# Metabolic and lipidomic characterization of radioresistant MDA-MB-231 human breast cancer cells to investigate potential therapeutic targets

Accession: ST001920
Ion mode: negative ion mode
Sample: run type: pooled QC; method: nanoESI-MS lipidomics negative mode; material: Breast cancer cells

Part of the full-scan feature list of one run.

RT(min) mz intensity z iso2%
0.30 837.6 3.1e3 1 -
0.30 533.0 2.9e3 - -
0.30 509.5 2.7e3 - -
0.31 759.3 5.9e3 - -
0.31 612.9 5.3e3 - -
0.31 792.5 3.5e3 - -
0.31 618.0 3.3e3 - -
0.31 883.5 3.3e3 - -
0.31 774.5 2.9e3 - -
0.31 1014.3 2.8e3 1 -
0.31 749.5 2.8e3 - -
0.31 601.0 2.8e3 - -
0.31 568.1 6.8e3 - -
0.31 861.6 4.3e3 - -
0.31 581.0 3.8e3 - -
0.31 589.2 3.6e3 - -
0.31 809.9 3.3e3 - -
0.31 558.8 6.5e3 - -
0.31 718.6 6.0e3 1 -
0.31 757.9 5.2e3 - -
0.31 758.3 5.2e3 - -
0.31 614.2 4.3e3 - -
0.31 1066.0 4.0e3 - -
0.31 599.9 3.8e3 - -
0.31 1041.9 3.4e3 - -
0.31 835.5 6.3e3 - -
0.31 618.3 3.6e3 - -
0.31 805.8 3.1e3 - -
0.31 552.5 2.8e3 - -
0.31 610.1 6.6e3 - -
0.31 607.0 5.3e3 - -
0.31 592.1 5.3e3 - -
0.31 595.5 5.2e3 - -
0.31 557.0 5.2e3 - -
0.31 577.4 4.0e3 - -
0.31 833.6 3.5e3 - -
0.31 1086.9 2.8e3 - -
0.32 596.2 7.1e3 - -
0.32 579.0 4.4e3 - -
0.32 1040.7 4.3e3 - -
0.32 556.4 3.7e3 - -
0.32 615.2 3.6e3 - -
0.32 791.4 3.3e3 - -
0.32 642.0 3.1e3 - -
0.32 614.7 2.9e3 - -
0.32 598.5 2.8e3 - -
0.32 587.9 6.3e3 - -
0.32 509.0 5.7e3 - -
0.32 560.4 5.7e3 - -
0.32 583.4 5.0e3 - -
0.32 750.6 4.2e3 - -
0.32 1064.8 3.8e3 - -
0.32 758.7 3.5e3 - -
0.32 1042.3 3.2e3 - -
0.32 615.2 3.1e3 - -
0.32 1042.4 3.0e3 - -
0.32 539.1 6.7e3 - -
0.32 597.0 4.9e3 - -
0.32 510.4 3.5e3 - -
0.32 1086.6 3.3e3 - -
0.32 775.6 3.7e3 - -
0.32 507.0 2.9e3 - -
0.33 863.6 6.0e3 - -
0.33 819.4 4.6e3 - -
0.33 606.4 4.2e3 - -
0.33 1065.8 3.9e3 - -
0.33 1014.5 3.6e3 - -
0.33 722.5 2.9e3 - -
0.33 634.3 2.8e3 1 -
0.33 595.2 6.0e3 - -
0.33 550.2 5.1e3 - -
0.33 580.7 4.0e3 - -
0.33 581.4 3.2e3 - -
0.33 579.7 2.9e3 - -
0.33 814.4 2.8e3 1 -
0.33 784.9 5.1e3 - -
0.33 748.8 4.6e3 - -
0.33 640.1 3.5e3 - -
0.33 628.3 3.0e3 - -
0.33 582.4 6.6e3 - -
0.33 592.2 5.4e3 - -
0.33 613.9 4.2e3 - -
0.33 534.5 4.0e3 - -
0.33 552.1 3.8e3 - -
0.33 762.3 3.7e3 - -
0.33 510.1 3.5e3 - -
0.33 805.6 3.4e3 - -
0.33 844.4 3.4e3 1 -
0.33 746.5 3.1e3 - -
0.33 618.9 2.8e3 - -
0.33 889.6 2.8e3 - -
0.33 818.6 5.0e3 - -
0.33 776.7 3.7e3 - -
0.33 861.6 3.6e3 - -
0.33 597.3 3.4e3 - -
0.33 631.1 3.4e3 - -
0.33 622.0 3.2e3 - -
0.33 626.1 3.0e3 - -
0.33 805.2 2.9e3 - -
0.33 1065.3 2.9e3 - -
0.34 599.9 4.0e3 - -
0.34 808.0 7.2e3 - -
0.34 610.8 7.1e3 - -
0.34 807.4 6.6e3 - -
0.34 583.7 5.8e3 - -
0.34 540.1 3.8e3 - -
0.34 613.5 3.8e3 - -
0.34 533.9 3.5e3 - -
0.34 776.5 3.3e3 - -
0.34 1067.3 3.3e3 - -
0.34 862.6 3.2e3 - -
0.34 619.2 2.9e3 - -
0.34 720.5 2.8e3 - -
0.34 804.6 2.7e3 - -
0.34 577.5 2.8e3 - -
0.34 834.0 4.2e3 - -
0.34 566.8 4.2e3 - -
0.34 761.0 5.6e3 1 -
0.34 810.3 4.0e3 - -
0.34 1062.6 3.0e3 - -
0.34 512.1 2.7e3 - -
0.35 835.6 5.2e3 1 -
0.35 607.8 4.9e3 - -
0.35 810.1 4.1e3 - -
0.35 630.5 3.8e3 - -
0.35 773.7 3.4e3 - -
0.35 634.8 3.0e3 - -
0.35 568.8 2.9e3 - -
0.35 568.2 6.7e3 - -
0.35 590.1 4.9e3 - -
0.35 806.5 4.3e3 - -
0.35 615.0 4.3e3 - -
0.35 718.7 3.8e3 - -
0.35 626.3 3.7e3 - -
0.35 508.6 3.4e3 - -
0.35 1064.6 3.2e3 - -
0.35 766.5 3.1e3 - -
0.35 750.5 2.8e3 - -
0.35 721.8 2.8e3 - -
0.35 576.0 4.2e3 - -
0.35 615.6 4.1e3 - -
0.35 818.1 4.0e3 1 -
0.35 1068.5 3.8e3 - -
0.35 1068.0 3.5e3 - -
0.35 1038.8 3.4e3 - -
0.35 560.7 6.4e3 - -
0.35 612.0 5.6e3 - -
0.35 580.3 4.3e3 - -
0.35 861.6 3.9e3 - -
0.35 634.7 3.1e3 - -
0.35 722.6 3.0e3 - -
0.35 1012.6 2.8e3 - -
0.36 758.1 4.9e3 - -
0.36 792.5 3.6e3 - -
0.36 783.6 3.6e3 - -
0.36 569.2 3.6e3 - -
0.36 719.6 4.1e3 - -
0.36 1063.0 2.9e3 - -
0.36 637.0 2.9e3 - -
0.36 615.0 2.8e3 - -
0.36 608.2 6.1e3 - -
0.36 889.6 3.5e3 - -
0.36 510.2 3.2e3 - -
0.36 558.5 5.3e3 - -
0.36 614.3 3.7e3 - -
0.36 820.5 2.9e3 - -
0.36 642.0 2.9e3 1 -
0.36 748.6 6.0e3 1 -
0.36 1041.3 3.5e3 - -
0.36 1040.2 3.1e3 - -
0.36 1084.3 2.7e3 1 -
0.37 630.2 2.9e3 - -
0.37 1039.5 4.2e3 - -
0.37 719.5 3.8e3 - -
0.37 1062.4 3.5e3 - -
0.37 1060.7 3.3e3 - -
0.37 558.0 4.1e3 - -
0.37 864.6 3.9e3 - -
0.37 888.5 3.8e3 - -
0.37 805.5 3.7e3 - -
0.37 1063.8 2.9e3 - -
0.37 1067.5 4.0e3 - -
0.37 589.5 3.2e3 - -
0.37 820.4 2.8e3 1 -
0.37 834.9 2.8e3 - -
0.38 718.7 6.2e3 - -
0.38 535.7 5.4e3 - -
0.38 591.2 4.0e3 - -
0.38 593.2 3.6e3 - -
0.38 1061.7 2.8e3 - -
0.38 716.5 2.8e3 - -
0.38 620.2 2.7e3 - -
0.38 596.1 6.9e3 - -
0.38 790.3 5.9e3 1 -
0.38 774.5 3.5e3 - -
0.38 838.4 3.1e3 - -
0.38 639.2 2.8e3 - -
0.38 1040.4 5.0e3 - -
0.38 833.8 4.1e3 1 -
0.38 540.1 3.6e3 - -
